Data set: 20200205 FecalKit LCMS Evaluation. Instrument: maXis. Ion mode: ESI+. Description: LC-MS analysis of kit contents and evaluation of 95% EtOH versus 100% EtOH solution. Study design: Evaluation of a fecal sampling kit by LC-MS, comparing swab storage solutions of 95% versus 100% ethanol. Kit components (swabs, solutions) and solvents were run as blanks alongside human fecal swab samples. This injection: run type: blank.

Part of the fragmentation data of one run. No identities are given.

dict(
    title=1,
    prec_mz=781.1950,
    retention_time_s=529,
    peaks=[
    (82.9116,10),
    (107.9407,10),
    (109.0731,11),
    (162.8866,10),
    (164.8991,12),
    (168.0326,13),
    (177.0598,11),
    (223.0737,11),
    (265.1129,11),
    (267.1067,16),
    (305.0749,11),
    (325.1457,13),
    (349.1185,14),
    (357.0651,14),
    (388.1049,11),
    (400.7414,12),
    (407.1996,13),
    (416.2265,18),
    (428.7839,12),
    (441.1993,12),
    (475.7758,10),
    (486.6804,10),
    (551.2164,12),
    (604.5859,10),
    (615.2890,12),
    (653.3237,11),
    (778.5671,14),
    (781.1905,100)
]
)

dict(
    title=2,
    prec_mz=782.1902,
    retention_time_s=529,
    peaks=[
    (122.0452,13),
    (145.0068,12),
    (153.1248,9),
    (191.9774,10),
    (210.9702,9),
    (225.0944,14),
    (247.0774,9),
    (247.8402,10),
    (251.0651,10),
    (299.1806,12),
    (328.9003,9),
    (354.9927,10),
    (365.1825,16),
    (371.0972,13),
    (372.0883,14),
    (425.7520,11),
    (444.9346,10),
    (497.7753,23),
    (518.1303,10),
    (529.3718,11),
    (594.7895,10),
    (613.2733,12),
    (630.9453,12),
    (737.1522,9),
    (779.3427,10),
    (780.5422,10),
    (780.6418,11),
    (782.1899,100)
]
)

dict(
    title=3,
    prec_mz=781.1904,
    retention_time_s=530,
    peaks=[
    (123.0173,3),
    (162.8790,2),
    (171.0968,2),
    (184.8714,3),
    (209.0132,2),
    (209.1738,3),
    (224.8624,2),
    (239.0748,4),
    (247.1050,2),
    (259.1212,2),
    (267.9822,3),
    (271.1030,3),
    (284.0354,2),
    (295.1027,2),
    (347.1307,3),
    (357.0633,3),
    (357.1455,3),
    (358.0551,4),
    (371.0982,3),
    (372.1024,3),
    (373.0953,7),
    (446.1127,3),
    (459.2135,3),
    (469.6610,2),
    (504.1102,4),
    (778.4556,3),
    (779.5966,5),
    (781.1904,100)
]
)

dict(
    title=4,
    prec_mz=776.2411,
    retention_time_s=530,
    peaks=[
    (147.0414,37),
    (172.9961,24),
    (177.1485,25),
    (207.0175,34),
    (223.0442,96),
    (244.8249,24),
    (251.1092,26),
    (265.0059,30),
    (266.9868,37),
    (267.9973,36),
    (281.0384,100),
    (299.0583,55),
    (300.0505,35),
    (355.0609,78),
    (357.0604,30),
    (357.1609,28),
    (371.0890,72),
    (372.0924,44),
    (407.1989,30),
    (503.1241,25),
    (529.4603,28),
    (542.9768,24),
    (615.9845,25),
    (704.4457,40),
    (710.9725,31),
    (738.4046,25),
    (743.6581,27),
    (774.6139,62)
]
)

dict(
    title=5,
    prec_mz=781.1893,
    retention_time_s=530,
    peaks=[
    (175.0523,1),
    (184.0511,1),
    (184.8663,1),
    (207.0131,1),
    (208.9999,2),
    (223.0453,1),
    (233.0228,1),
    (266.9780,2),
    (268.9848,3),
    (282.0372,1),
    (283.0411,2),
    (298.0730,1),
    (299.0509,2),
    (301.0493,2),
    (343.0054,1),
    (355.0687,4),
    (356.0690,2),
    (359.0221,1),
    (360.0257,3),
    (371.0938,4),
    (373.0901,3),
    (374.0932,1),
    (429.0875,1),
    (445.1179,2),
    (447.1266,2),
    (505.0970,2),
    (779.5944,1),
    (781.1916,100)
]
)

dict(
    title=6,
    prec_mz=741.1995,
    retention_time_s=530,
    peaks=[
    (147.0427,19),
    (149.0208,33),
    (167.0384,11),
    (209.0115,16),
    (221.0677,27),
    (225.0256,27),
    (239.0800,17),
    (240.0850,24),
    (266.9863,15),
    (281.0375,76),
    (282.0377,22),
    (285.9969,11),
    (299.0505,100),
    (300.0553,11),
    (301.0445,15),
    (327.9543,13),
    (344.9712,18),
    (346.9612,18),
    (355.0605,22),
    (356.0596,16),
    (359.0268,23),
    (360.0215,26),
    (415.0339,14),
    (429.0806,30),
    (431.0861,18),
    (503.1052,65),
    (504.1071,26),
    (505.1102,14)
]
)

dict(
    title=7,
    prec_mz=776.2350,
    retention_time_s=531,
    peaks=[
    (148.0454,9),
    (193.0626,9),
    (207.0167,39),
    (223.0462,22),
    (224.0480,12),
    (265.0070,12),
    (266.9826,26),
    (281.0366,43),
    (284.9969,15),
    (297.0679,11),
    (299.0560,29),
    (300.0526,12),
    (301.0502,13),
    (341.0130,31),
    (355.0623,100),
    (356.0619,48),
    (357.0531,16),
    (359.0209,31),
    (361.0177,10),
    (371.0950,68),
    (372.0947,39),
    (373.0877,21),
    (429.0814,34),
    (430.0753,12),
    (445.1146,60),
    (446.1144,31),
    (503.1086,14),
    (519.1390,12)
]
)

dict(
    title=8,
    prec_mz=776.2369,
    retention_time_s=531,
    peaks=[
    (147.0420,11),
    (149.0214,11),
    (207.0146,18),
    (223.0485,39),
    (224.0507,19),
    (225.0258,16),
    (266.9909,22),
    (281.0399,24),
    (284.9988,12),
    (297.0703,31),
    (299.0477,34),
    (301.0455,13),
    (341.0101,14),
    (342.0122,12),
    (355.0594,42),
    (356.0608,20),
    (357.0540,12),
    (359.0201,30),
    (371.0936,100),
    (372.0946,35),
    (373.0901,16),
    (429.0821,23),
    (430.0772,15),
    (445.1123,53),
    (446.1189,25),
    (447.1119,12),
    (503.1023,31),
    (504.0994,11)
]
)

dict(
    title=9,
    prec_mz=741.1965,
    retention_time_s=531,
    peaks=[
    (147.0415,25),
    (149.0222,43),
    (221.0636,17),
    (239.0769,31),
    (265.0039,20),
    (281.0387,65),
    (282.0385,18),
    (283.0359,14),
    (299.0485,100),
    (300.0492,33),
    (301.0492,24),
    (326.9600,18),
    (341.0107,14),
    (342.0110,12),
    (355.0605,51),
    (357.0584,11),
    (358.0620,12),
    (359.0184,16),
    (360.0202,23),
    (415.0317,14),
    (416.0316,15),
    (429.0807,56),
    (430.0828,30),
    (461.3789,11),
    (503.1039,63),
    (504.1139,32),
    (506.0972,16),
    (682.4344,11)
]
)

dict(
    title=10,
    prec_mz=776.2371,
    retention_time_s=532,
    peaks=[
    (99.0470,17),
    (147.1011,19),
    (223.0448,18),
    (266.9838,22),
    (281.0383,44),
    (282.0355,24),
    (284.9941,17),
    (297.0703,29),
    (299.0511,29),
    (301.0466,26),
    (355.0576,65),
    (356.0627,42),
    (359.0203,39),
    (371.0945,100),
    (372.0926,47),
    (373.0850,25),
    (374.0838,19),
    (380.9059,17),
    (429.0821,41),
    (435.2834,15),
    (442.2288,19),
    (445.1280,32),
    (446.1169,17),
    (448.1177,28),
    (503.1062,28),
    (773.3872,16),
    (774.4072,15),
    (776.2277,26)
]
)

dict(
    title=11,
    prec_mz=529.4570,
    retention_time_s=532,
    peaks=[
    (136.9999,8),
    (177.0669,9),
    (185.0957,7),
    (185.8748,9),
    (190.8812,21),
    (190.9056,9),
    (191.8787,7),
    (195.0764,9),
    (199.0720,7),
    (205.0602,7),
    (207.0424,7),
    (207.8643,9),
    (227.0163,8),
    (228.9029,7),
    (239.1033,7),
    (241.1149,7),
    (250.1660,9),
    (257.1027,7),
    (291.1575,9),
    (295.0531,7),
    (343.1699,11),
    (489.3630,7),
    (495.3215,9),
    (519.1934,6),
    (527.1935,10),
    (527.2397,11),
    (527.4366,31),
    (529.4561,100)
]
)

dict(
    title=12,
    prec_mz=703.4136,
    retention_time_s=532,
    peaks=[
    (175.0150,5),
    (181.0672,10),
    (195.0814,5),
    (222.0707,4),
    (283.0797,5),
    (369.1102,4),
    (371.0858,5),
    (371.2065,4),
    (402.7148,5),
    (413.9014,4),
    (441.2245,4),
    (459.2217,6),
    (572.2194,5),
    (631.3145,4),
    (641.5027,5),
    (644.3027,4),
    (645.3795,5),
    (645.5282,5),
    (669.3665,5),
    (671.3783,18),
    (672.3467,4),
    (672.3964,4),
    (673.3951,4),
    (700.4944,4),
    (701.3406,9),
    (701.4270,5),
    (701.5135,4),
    (703.4062,100)
]
)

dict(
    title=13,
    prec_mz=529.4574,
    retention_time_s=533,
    peaks=[
    (80.9182,9),
    (123.0185,8),
    (157.0635,11),
    (159.9868,13),
    (167.0753,8),
    (190.8896,10),
    (191.0425,9),
    (196.8589,7),
    (209.0579,7),
    (223.0805,13),
    (237.0936,8),
    (253.1079,8),
    (254.8164,7),
    (267.1130,9),
    (285.8127,7),
    (325.1481,8),
    (349.1902,8),
    (391.3138,7),
    (412.8001,8),
    (417.3570,14),
    (419.2304,8),
    (469.3727,9),
    (507.3714,9),
    (526.2316,8),
    (526.9775,8),
    (527.2892,7),
    (527.4625,16),
    (529.4600,100)
]
)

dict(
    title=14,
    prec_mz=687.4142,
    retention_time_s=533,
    peaks=[
    (113.0345,3),
    (121.0392,3),
    (151.1276,5),
    (175.9337,3),
    (179.0485,3),
    (194.0693,3),
    (217.0657,3),
    (251.1147,3),
    (256.9945,3),
    (265.0874,3),
    (293.1103,3),
    (311.1324,3),
    (325.1147,3),
    (327.1285,3),
    (339.1247,3),
    (371.1631,3),
    (389.1184,3),
    (393.1857,3),
    (397.2222,3),
    (460.9558,3),
    (488.4073,3),
    (531.4299,3),
    (560.3516,3),
    (629.5222,4),
    (685.3097,4),
    (685.4429,20),
    (685.5392,4),
    (687.4158,100)
]
)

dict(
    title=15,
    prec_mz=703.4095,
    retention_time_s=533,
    peaks=[
    (125.1059,11),
    (179.0855,14),
    (184.8693,12),
    (194.9770,12),
    (195.1235,14),
    (206.9913,12),
    (217.0861,12),
    (219.1128,13),
    (256.8077,12),
    (263.1471,16),
    (284.1146,11),
    (301.1194,13),
    (313.1527,11),
    (323.1641,11),
    (357.0638,15),
    (371.1577,12),
    (376.1849,12),
    (413.1983,12),
    (445.1144,14),
    (541.8005,12),
    (645.3729,17),
    (646.3700,12),
    (671.3979,19),
    (672.3862,39),
    (701.3745,28),
    (701.5326,20),
    (701.6962,11),
    (703.4139,100)
]
)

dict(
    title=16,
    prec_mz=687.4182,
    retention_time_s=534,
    peaks=[
    (125.0300,3),
    (130.0711,2),
    (199.0486,3),
    (207.0773,2),
    (216.9046,2),
    (281.1238,2),
    (302.7809,2),
    (308.2149,2),
    (335.1821,4),
    (337.1537,3),
    (339.1281,2),
    (350.1524,2),
    (359.1683,2),
    (395.1478,2),
    (425.1792,2),
    (481.2403,2),
    (489.4434,2),
    (518.9291,2),
    (531.4727,3),
    (628.4938,2),
    (644.4162,2),
    (649.2780,3),
    (669.3955,3),
    (670.4404,2),
    (685.3434,3),
    (685.4398,10),
    (685.5643,5),
    (687.4168,100)
]
)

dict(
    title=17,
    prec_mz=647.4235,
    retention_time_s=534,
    peaks=[
    (139.0530,12),
    (180.9859,13),
    (220.0988,11),
    (221.1782,15),
    (223.0845,12),
    (246.8786,11),
    (249.0932,14),
    (251.0726,19),
    (269.1289,14),
    (307.0496,13),
    (352.8148,11),
    (365.1848,12),
    (367.1022,37),
    (381.2211,13),
    (410.7608,13),
    (423.1704,13),
    (479.2353,12),
    (483.2506,13),
    (505.2093,12),
    (532.4201,12),
    (535.2921,19),
    (591.3776,13),
    (611.3504,13),
    (643.3356,11),
    (645.3011,22),
    (645.3485,11),
    (645.5006,19),
    (647.4245,100)
]
)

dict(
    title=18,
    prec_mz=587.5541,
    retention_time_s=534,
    peaks=[
    (80.9152,34),
    (82.9134,8),
    (124.9921,10),
    (177.1043,9),
    (184.8699,9),
    (185.8716,8),
    (211.0786,12),
    (216.9045,8),
    (222.0996,10),
    (240.1068,9),
    (242.8330,8),
    (255.1146,12),
    (267.1078,12),
    (268.1161,9),
    (271.0994,11),
    (326.9459,10),
    (342.7612,10),
    (361.3221,11),
    (385.1794,8),
    (406.8275,8),
    (413.1265,9),
    (439.1711,10),
    (460.2993,9),
    (500.1914,8),
    (570.0227,9),
    (585.3733,11),
    (585.4734,8),
    (587.5474,100)
]
)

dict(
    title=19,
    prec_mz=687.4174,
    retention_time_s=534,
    peaks=[
    (82.9124,2),
    (117.0637,2),
    (145.0826,4),
    (146.8884,3),
    (181.0653,3),
    (197.0611,4),
    (221.0797,2),
    (241.0269,3),
    (243.1298,3),
    (247.9956,2),
    (310.1163,2),
    (337.0639,2),
    (353.0998,2),
    (367.1245,2),
    (375.1723,2),
    (390.0466,2),
    (400.2031,2),
    (459.4100,2),
    (486.7915,3),
    (492.2370,2),
    (513.3054,2),
    (547.5381,3),
    (612.1208,2),
    (685.3113,3),
    (685.3783,3),
    (685.4388,11),
    (685.6033,2),
    (687.4184,100)
]
)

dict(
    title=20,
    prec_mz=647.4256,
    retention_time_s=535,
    peaks=[
    (80.9177,12),
    (90.9385,8),
    (111.0393,8),
    (153.0787,9),
    (163.0863,8),
    (195.0578,8),
    (207.0778,8),
    (208.9239,9),
    (235.0734,9),
    (284.8031,8),
    (290.1431,9),
    (321.2186,8),
    (321.3165,10),
    (323.0786,8),
    (345.1481,8),
    (367.1601,8),
    (375.1392,12),
    (393.1798,9),
    (415.1159,8),
    (422.9417,8),
    (423.1689,10),
    (441.2413,8),
    (471.2325,8),
    (632.4973,10),
    (644.4178,10),
    (644.9951,10),
    (645.5446,17),
    (647.4221,100)
]
)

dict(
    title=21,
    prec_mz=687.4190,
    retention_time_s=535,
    peaks=[
    (139.0840,5),
    (145.0778,6),
    (152.0500,5),
    (156.9769,5),
    (173.1344,4),
    (178.8761,4),
    (190.8846,5),
    (217.0986,5),
    (267.1026,5),
    (285.1127,6),
    (287.1515,4),
    (295.0248,6),
    (295.0981,5),
    (311.1846,5),
    (314.9213,4),
    (325.1524,5),
    (355.1201,5),
    (381.0845,5),
    (404.1824,5),
    (450.1554,5),
    (516.9528,5),
    (673.5785,8),
    (684.3604,7),
    (684.5969,7),
    (685.3677,5),
    (685.4378,30),
    (685.5678,9),
    (687.4183,100)
]
)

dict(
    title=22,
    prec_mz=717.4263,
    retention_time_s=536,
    peaks=[
    (80.8806,7),
    (86.0393,7),
    (123.0143,8),
    (153.0309,6),
    (190.8822,6),
    (203.0111,7),
    (216.9097,7),
    (237.0927,6),
    (245.0659,6),
    (299.1062,6),
    (333.1271,8),
    (337.0789,6),
    (392.2232,7),
    (397.1776,8),
    (404.2910,6),
    (497.2700,20),
    (627.2905,6),
    (630.3607,15),
    (634.0580,7),
    (669.4072,36),
    (670.4100,37),
    (671.4119,13),
    (679.0360,7),
    (702.3954,7),
    (703.4089,14),
    (715.3568,20),
    (715.5753,6),
    (717.4221,100)
]
)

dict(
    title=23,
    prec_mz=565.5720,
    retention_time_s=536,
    peaks=[
    (80.9185,12),
    (122.0418,13),
    (124.0600,13),
    (181.0657,16),
    (191.0074,15),
    (255.2189,18),
    (264.1311,12),
    (281.2761,12),
    (282.2643,100),
    (283.2691,12),
    (284.0368,12),
    (289.0857,14),
    (299.3002,14),
    (309.1206,12),
    (310.2983,80),
    (311.3016,23),
    (360.1158,13),
    (381.1535,15),
    (441.8445,17),
    (450.9687,12),
    (528.2015,13),
    (535.2379,11),
    (537.2003,11),
    (563.3024,15),
    (563.3623,13),
    (563.4188,13),
    (563.5136,14),
    (565.5670,86)
]
)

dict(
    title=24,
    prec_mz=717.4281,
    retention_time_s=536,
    peaks=[
    (114.9483,6),
    (213.0309,8),
    (216.9040,6),
    (217.1037,9),
    (228.1373,9),
    (267.1100,8),
    (279.1192,6),
    (315.0925,7),
    (321.1957,7),
    (329.1394,12),
    (385.1695,15),
    (402.2888,8),
    (441.2122,8),
    (481.2356,6),
    (497.2749,14),
    (502.0518,7),
    (614.3472,8),
    (648.4224,6),
    (655.4019,7),
    (669.4105,35),
    (670.4121,54),
    (671.4117,24),
    (687.4406,14),
    (688.4163,9),
    (702.3906,6),
    (715.3716,10),
    (715.4070,11),
    (717.4211,100)
]
)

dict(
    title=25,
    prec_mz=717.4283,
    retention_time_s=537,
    peaks=[
    (151.1239,6),
    (181.0582,5),
    (193.0327,8),
    (206.0019,7),
    (265.1350,5),
    (279.1150,6),
    (284.8001,11),
    (302.8033,7),
    (306.8036,5),
    (323.1281,6),
    (333.1901,7),
    (342.7580,5),
    (404.9611,7),
    (408.2989,5),
    (412.7403,6),
    (455.8978,5),
    (497.2706,12),
    (669.3974,16),
    (670.4092,45),
    (671.4214,16),
    (672.4232,5),
    (702.3915,6),
    (705.6266,5),
    (715.3552,7),
    (715.5016,8),
    (715.6158,6),
    (715.7285,6),
    (717.4301,100)
]
)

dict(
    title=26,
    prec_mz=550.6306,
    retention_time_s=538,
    peaks=[
    (121.0319,2),
    (121.0798,1),
    (130.8812,1),
    (137.0337,2),
    (138.0753,2),
    (173.0561,2),
    (195.0891,2),
    (205.0671,1),
    (209.0557,2),
    (217.0719,2),
    (233.0097,1),
    (235.1085,1),
    (261.1688,1),
    (298.3340,13),
    (299.3398,2),
    (353.9742,2),
    (355.1501,1),
    (366.9607,1),
    (377.0589,2),
    (381.0293,2),
    (391.2763,3),
    (403.1457,1),
    (415.3066,1),
    (474.3535,1),
    (548.2554,2),
    (548.3456,1),
    (548.6178,2),
    (550.6269,100)
]
)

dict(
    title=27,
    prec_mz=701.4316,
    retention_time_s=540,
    peaks=[
    (175.0126,9),
    (181.0524,9),
    (207.0100,9),
    (210.0585,8),
    (223.0528,8),
    (223.9767,10),
    (237.0975,8),
    (264.2474,9),
    (268.9506,8),
    (269.0955,10),
    (281.1212,9),
    (309.1261,9),
    (321.1554,8),
    (356.9519,9),
    (363.9102,17),
    (365.1459,9),
    (395.0567,10),
    (412.8494,12),
    (423.0027,10),
    (504.2707,10),
    (505.2198,9),
    (534.9552,14),
    (613.4559,8),
    (665.2439,18),
    (669.6469,9),
    (698.3691,9),
    (699.4338,10),
    (701.4365,100)
]
)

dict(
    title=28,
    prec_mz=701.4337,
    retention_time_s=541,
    peaks=[
    (98.8905,7),
    (125.1058,6),
    (139.0168,7),
    (207.0805,8),
    (208.8780,6),
    (244.8376,6),
    (253.1107,6),
    (266.9792,8),
    (278.2794,10),
    (289.2823,7),
    (291.1390,6),
    (296.9636,6),
    (299.0482,6),
    (343.1223,7),
    (360.9959,6),
    (363.1718,7),
    (383.2285,6),
    (388.0623,7),
    (403.2120,6),
    (412.8492,6),
    (415.1839,7),
    (426.2220,6),
    (459.4044,6),
    (499.2263,7),
    (565.8508,6),
    (698.3441,7),
    (699.3206,6),
    (701.4327,100)
]
)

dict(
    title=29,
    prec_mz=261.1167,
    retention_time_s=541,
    peaks=[
    (110.0714,8),
    (125.0334,6),
    (138.0715,7),
    (150.0395,7),
    (152.8319,5),
    (189.0694,4),
    (203.0086,9),
    (218.1026,6),
    (219.1225,7),
    (220.1488,7),
    (243.0990,7),
    (261.1182,100)
]
)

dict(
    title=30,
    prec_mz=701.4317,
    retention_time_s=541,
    peaks=[
    (80.9142,2),
    (108.0549,2),
    (124.9960,2),
    (181.0054,2),
    (193.0512,2),
    (207.0863,2),
    (237.0981,2),
    (239.0789,2),
    (299.1306,2),
    (310.1465,2),
    (335.0888,2),
    (355.0583,2),
    (356.1677,2),
    (358.7558,2),
    (364.7091,3),
    (366.1384,2),
    (371.0945,2),
    (373.0719,2),
    (404.7521,2),
    (525.1210,2),
    (586.8064,2),
    (662.9779,2),
    (671.3755,2),
    (698.9828,5),
    (699.3555,6),
    (699.4512,3),
    (699.5621,2),
    (701.4323,100)
]
)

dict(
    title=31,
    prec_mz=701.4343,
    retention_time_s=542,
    peaks=[
    (124.0038,1),
    (180.0866,1),
    (189.0314,2),
    (189.0918,1),
    (195.0735,1),
    (226.9382,2),
    (231.0432,1),
    (248.9652,1),
    (277.0634,1),
    (281.1271,1),
    (283.1199,1),
    (311.1771,1),
    (366.7730,1),
    (372.8391,1),
    (432.7682,1),
    (461.4405,1),
    (530.9212,1),
    (530.9757,1),
    (557.6846,1),
    (567.3394,1),
    (697.6596,1),
    (698.2615,1),
    (698.3760,1),
    (698.8994,2),
    (699.3527,4),
    (699.5128,1),
    (699.5787,1),
    (701.4323,100)
]
)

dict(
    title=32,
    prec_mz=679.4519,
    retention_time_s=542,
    peaks=[
    (176.0935,14),
    (251.0717,13),
    (293.0952,15),
    (307.1763,14),
    (339.0687,18),
    (343.1268,13),
    (381.1142,27),
    (395.1444,16),
    (403.3501,14),
    (437.1790,34),
    (439.1964,26),
    (488.2209,14),
    (493.2439,19),
    (495.2650,27),
    (509.2844,14),
    (511.2577,28),
    (512.2626,26),
    (549.3126,29),
    (605.3693,53),
    (605.4109,22),
    (607.4205,16),
    (647.2497,14),
    (659.6176,16),
    (661.4452,48),
    (662.4421,29),
    (676.5864,16),
    (677.4365,21),
    (679.4471,100)
]
)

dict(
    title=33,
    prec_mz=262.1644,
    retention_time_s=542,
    peaks=[
    (80.9144,30),
    (124.0627,56),
    (146.9823,40),
    (163.0245,53),
    (167.9772,29),
    (172.0628,44),
    (189.0686,56),
    (189.0981,56),
    (205.0285,100),
    (205.0968,51),
    (207.1147,31)
]
)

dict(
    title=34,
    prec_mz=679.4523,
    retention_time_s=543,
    peaks=[
    (236.0926,9),
    (311.1669,8),
    (327.0679,14),
    (339.0753,10),
    (339.1255,8),
    (342.7635,10),
    (383.1349,16),
    (415.0439,8),
    (437.1786,22),
    (439.1976,14),
    (440.2023,13),
    (493.2517,20),
    (494.2501,12),
    (511.2567,23),
    (542.4110,8),
    (550.3189,12),
    (551.3234,9),
    (605.3766,8),
    (607.4279,10),
    (619.4501,8),
    (623.3851,12),
    (661.4403,15),
    (662.4511,9),
    (665.6061,9),
    (676.5142,9),
    (677.4119,12),
    (677.4813,18),
    (679.4495,100)
]
)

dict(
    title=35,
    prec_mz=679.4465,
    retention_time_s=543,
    peaks=[
    (159.8294,13),
    (231.0795,15),
    (237.0911,11),
    (251.0102,10),
    (267.1094,10),
    (281.0812,10),
    (283.1138,13),
    (289.2106,12),
    (301.1226,10),
    (309.1535,11),
    (338.3230,14),
    (340.1353,11),
    (354.1403,12),
    (383.1341,24),
    (384.1344,10),
    (423.1921,11),
    (437.1839,28),
    (439.3615,12),
    (441.1975,11),
    (493.2542,18),
    (495.2425,12),
    (511.2534,42),
    (512.2566,14),
    (623.3911,42),
    (676.4194,13),
    (677.2354,13),
    (677.4344,22),
    (679.4533,100)
]
)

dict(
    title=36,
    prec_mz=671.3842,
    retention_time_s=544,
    peaks=[
    (96.8940,9),
    (138.0417,11),
    (179.0527,10),
    (181.0668,11),
    (203.0135,11),
    (216.9073,15),
    (223.0734,9),
    (259.0302,9),
    (295.1558,9),
    (300.9671,9),
    (311.0939,9),
    (329.1495,21),
    (336.8936,9),
    (339.1269,15),
    (345.9695,9),
    (353.1388,9),
    (361.0698,9),
    (372.0856,9),
    (379.1650,9),
    (392.9611,9),
    (398.1743,9),
    (432.8132,10),
    (615.5513,11),
    (629.0024,9),
    (657.1902,9),
    (669.3412,19),
    (669.5543,9),
    (671.3849,100)
]
)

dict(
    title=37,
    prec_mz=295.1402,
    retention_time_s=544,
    peaks=[
    (80.9179,12),
    (90.9473,19),
    (95.0197,10),
    (111.0129,9),
    (113.0659,8),
    (123.0177,14),
    (137.0317,10),
    (155.0084,10),
    (158.9438,19),
    (159.9218,10),
    (165.0338,10),
    (169.0294,14),
    (179.0063,10),
    (179.0554,17),
    (202.1461,12),
    (205.1310,13),
    (212.1154,8),
    (221.0963,10),
    (226.9402,14),
    (235.1066,20),
    (236.1219,10),
    (237.0943,26),
    (252.2500,10),
    (256.0228,8),
    (263.2234,11),
    (293.1286,17),
    (293.1583,19),
    (295.1404,100)
]
)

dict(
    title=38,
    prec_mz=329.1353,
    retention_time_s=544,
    peaks=[
    (82.9123,46),
    (95.0201,78),
    (95.0561,37),
    (97.0360,40),
    (111.0143,41),
    (123.0536,37),
    (124.0549,50),
    (129.0359,35),
    (138.0409,37),
    (139.0491,38),
    (141.0694,29),
    (161.9919,33),
    (162.8882,48),
    (177.0634,30),
    (181.0628,32),
    (183.0446,32),
    (198.8560,35),
    (202.8825,33),
    (203.0083,30),
    (230.8471,32),
    (255.1063,48),
    (269.2532,29),
    (283.2263,40),
    (285.2162,51),
    (312.1422,35),
    (314.1826,45),
    (327.1255,87),
    (327.1716,100)
]
)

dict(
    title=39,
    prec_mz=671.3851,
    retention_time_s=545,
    peaks=[
    (147.9735,2),
    (163.0096,2),
    (169.0626,2),
    (175.0190,3),
    (209.0571,2),
    (211.1125,3),
    (213.0335,2),
    (227.0382,2),
    (235.1144,2),
    (237.1048,3),
    (281.0489,2),
    (323.1399,2),
    (330.9499,4),
    (335.0779,3),
    (355.0657,2),
    (405.2410,2),
    (441.0144,2),
    (442.3097,2),
    (589.3666,2),
    (610.5462,2),
    (613.2944,2),
    (635.9277,2),
    (637.1096,2),
    (669.2741,2),
    (669.3671,4),
    (669.4256,2),
    (669.5316,2),
    (671.3868,100)
]
)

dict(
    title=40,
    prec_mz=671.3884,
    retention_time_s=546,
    peaks=[
    (108.0543,2),
    (109.0413,4),
    (123.0194,2),
    (181.0669,4),
    (211.0705,5),
    (219.0833,2),
    (228.0560,2),
    (245.0668,2),
    (252.1159,2),
    (253.0928,4),
    (255.1167,6),
    (290.9271,2),
    (309.1195,3),
    (324.1393,2),
    (329.1283,2),
    (339.1262,2),
    (385.1776,4),
    (421.9665,2),
    (427.1900,2),
    (541.2484,2),
    (573.4692,3),
    (608.0045,3),
    (613.5762,3),
    (630.0380,2),
    (669.3305,11),
    (669.3832,2),
    (669.5287,3),
    (671.3877,100)
]
)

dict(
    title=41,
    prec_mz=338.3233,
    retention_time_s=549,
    peaks=[
    (81.0367,35),
    (83.0543,55),
    (85.0716,21),
    (86.0736,18),
    (95.0555,24),
    (97.0365,15),
    (97.0724,47),
    (107.0581,17),
    (109.0746,31),
    (111.0541,26),
    (111.0896,50),
    (114.0638,18),
    (121.0763,40),
    (125.0697,21),
    (128.0806,16),
    (139.0903,22),
    (153.1092,25),
    (219.1935,14),
    (240.2223,25),
    (254.2323,16),
    (263.1511,21),
    (268.2480,16),
    (296.2901,14),
    (296.3149,14),
    (303.2944,36),
    (304.3000,14),
    (321.3030,100),
    (322.3103,32)
]
)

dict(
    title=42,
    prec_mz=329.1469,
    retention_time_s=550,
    peaks=[
    (79.9849,8),
    (85.0322,11),
    (90.9467,9),
    (95.0180,9),
    (98.0455,12),
    (107.0565,9),
    (121.9986,9),
    (123.0164,9),
    (137.0314,20),
    (138.0361,8),
    (139.0487,11),
    (145.0042,10),
    (160.9616,9),
    (162.8844,12),
    (181.0998,10),
    (195.1012,9),
    (204.9749,9),
    (205.0588,9),
    (227.0932,9),
    (251.1503,10),
    (253.0827,9),
    (255.1139,19),
    (261.0450,9),
    (288.0511,9),
    (289.1658,9),
    (327.1577,18),
    (327.3426,16),
    (329.1470,100)
]
)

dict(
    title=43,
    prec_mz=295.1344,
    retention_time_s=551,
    peaks=[
    (84.9973,24),
    (90.9462,30),
    (123.0580,55),
    (138.0417,23),
    (156.1178,25),
    (158.9395,45),
    (165.0172,26),
    (165.0999,21),
    (177.0683,20),
    (179.0824,23),
    (181.0596,23),
    (191.1659,28),
    (195.0841,27),
    (205.0139,23),
    (207.0795,25),
    (207.1154,20),
    (209.0599,23),
    (221.1069,35),
    (226.9364,32),
    (235.1143,32),
    (237.0949,100),
    (248.1500,37),
    (254.2717,20),
    (261.0591,25),
    (276.1441,20),
    (293.1264,66),
    (293.1575,76),
    (293.1873,30)
]
)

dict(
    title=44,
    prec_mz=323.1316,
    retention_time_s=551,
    peaks=[
    (80.9154,15),
    (90.9464,14),
    (123.0159,9),
    (123.0930,8),
    (125.0350,11),
    (137.0320,31),
    (157.0770,9),
    (163.0536,13),
    (193.0629,8),
    (209.0591,10),
    (231.0419,13),
    (235.1143,12),
    (239.1024,12),
    (247.1203,11),
    (256.8195,9),
    (256.9883,13),
    (261.1003,8),
    (262.0991,13),
    (265.0871,9),
    (265.1729,12),
    (289.0435,8),
    (294.1368,10),
    (321.1237,22),
    (321.1502,26),
    (321.1919,36),
    (321.2242,19),
    (321.3084,11),
    (323.1354,100)
]
)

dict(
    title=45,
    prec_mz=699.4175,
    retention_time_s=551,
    peaks=[
    (110.9782,9),
    (124.0616,12),
    (154.0263,9),
    (159.0557,10),
    (196.8454,12),
    (209.0567,10),
    (211.0767,15),
    (222.0632,10),
    (223.0548,9),
    (231.0475,9),
    (267.1144,13),
    (311.1425,9),
    (367.1851,11),
    (371.0925,14),
    (429.1779,13),
    (439.1881,11),
    (446.1190,9),
    (492.9805,9),
    (498.1275,10),
    (529.2809,10),
    (535.2007,10),
    (551.1193,11),
    (621.2464,13),
    (624.9702,10),
    (658.9960,11),
    (671.3756,11),
    (696.6249,17),
    (699.4139,100)
]
)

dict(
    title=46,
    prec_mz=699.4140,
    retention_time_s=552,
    peaks=[
    (80.9174,21),
    (109.0414,10),
    (175.0914,9),
    (181.0690,11),
    (184.8745,12),
    (197.0580,17),
    (206.8709,10),
    (216.9065,11),
    (237.0912,11),
    (267.1083,11),
    (286.9881,10),
    (293.1601,9),
    (311.1270,9),
    (316.8505,11),
    (318.9258,9),
    (342.1588,14),
    (371.1570,12),
    (375.1299,9),
    (393.1952,11),
    (434.3516,11),
    (475.0026,9),
    (533.1346,12),
    (647.3434,9),
    (671.3847,14),
    (696.6343,11),
    (697.4161,16),
    (697.6169,11),
    (699.4129,100)
]
)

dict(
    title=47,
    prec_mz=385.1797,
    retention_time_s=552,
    peaks=[
    (95.0178,11),
    (96.9962,12),
    (123.0129,30),
    (124.0545,14),
    (124.9966,12),
    (150.9119,11),
    (152.0267,11),
    (165.1036,12),
    (181.0299,11),
    (181.0617,11),
    (184.0540,22),
    (185.0206,13),
    (197.0555,12),
    (216.9126,12),
    (217.0655,14),
    (237.0954,19),
    (253.1250,13),
    (269.0564,14),
    (271.8549,12),
    (285.1765,11),
    (295.1402,17),
    (338.3285,24),
    (345.1941,14),
    (383.1648,54),
    (383.2023,33),
    (383.2640,24),
    (383.4697,13),
    (385.1751,100)
]
)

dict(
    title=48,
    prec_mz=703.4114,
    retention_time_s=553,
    peaks=[
    (80.9147,7),
    (125.0317,6),
    (209.0596,6),
    (210.8677,8),
    (222.8510,7),
    (309.1215,6),
    (327.1310,6),
    (341.0171,5),
    (396.2409,5),
    (439.1986,5),
    (440.2008,6),
    (495.2698,7),
    (537.3141,6),
    (551.3342,12),
    (629.3349,8),
    (645.3544,6),
    (663.4584,5),
    (670.3870,5),
    (671.3880,32),
    (672.3878,36),
    (685.3893,8),
    (699.5712,7),
    (700.5656,7),
    (700.6555,5),
    (701.3351,5),
    (701.4321,18),
    (701.5626,9),
    (703.4155,100)
]
)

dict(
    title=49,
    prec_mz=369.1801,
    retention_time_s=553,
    peaks=[
    (80.9117,18),
    (93.0017,12),
    (123.0154,36),
    (124.9957,16),
    (132.9589,12),
    (167.0285,14),
    (175.0877,13),
    (181.0660,20),
    (203.0530,14),
    (221.0937,14),
    (233.0921,12),
    (237.0928,22),
    (252.1083,12),
    (254.1289,12),
    (273.1371,13),
    (280.0920,12),
    (285.2845,12),
    (295.1446,22),
    (311.1593,27),
    (313.0902,14),
    (313.1587,12),
    (323.1341,14),
    (339.1520,16),
    (349.1291,17),
    (349.3144,12),
    (367.1633,80),
    (367.3690,12),
    (369.1847,100)
]
)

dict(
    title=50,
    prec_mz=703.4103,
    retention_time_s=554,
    peaks=[
    (80.9165,4),
    (123.0151,3),
    (138.0419,4),
    (198.8405,4),
    (207.0674,4),
    (253.1324,3),
    (308.9514,3),
    (382.9622,3),
    (383.1876,3),
    (385.1849,4),
    (391.2501,3),
    (411.1911,3),
    (439.1899,4),
    (445.1119,3),
    (534.9657,3),
    (551.3218,4),
    (663.4674,3),
    (669.3680,3),
    (671.3831,68),
    (672.3902,18),
    (673.3917,10),
    (685.3903,3),
    (701.2901,4),
    (701.3413,4),
    (701.3754,4),
    (701.4275,16),
    (701.5039,3),
    (703.4147,100)
]
)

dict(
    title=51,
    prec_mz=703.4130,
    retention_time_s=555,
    peaks=[
    (123.0159,2),
    (140.9655,2),
    (184.8685,2),
    (218.9026,4),
    (223.0382,2),
    (267.1133,2),
    (327.0702,2),
    (417.1848,2),
    (439.2052,4),
    (441.2188,4),
    (483.2146,4),
    (498.0454,2),
    (529.4645,3),
    (536.8763,2),
    (645.3885,2),
    (646.3721,2),
    (647.3584,2),
    (656.6937,2),
    (671.3822,46),
    (672.3851,14),
    (673.3914,4),
    (685.4035,3),
    (686.4189,2),
    (700.6014,3),
    (701.3810,4),
    (701.4219,7),
    (701.5594,3),
    (703.4103,100)
]
)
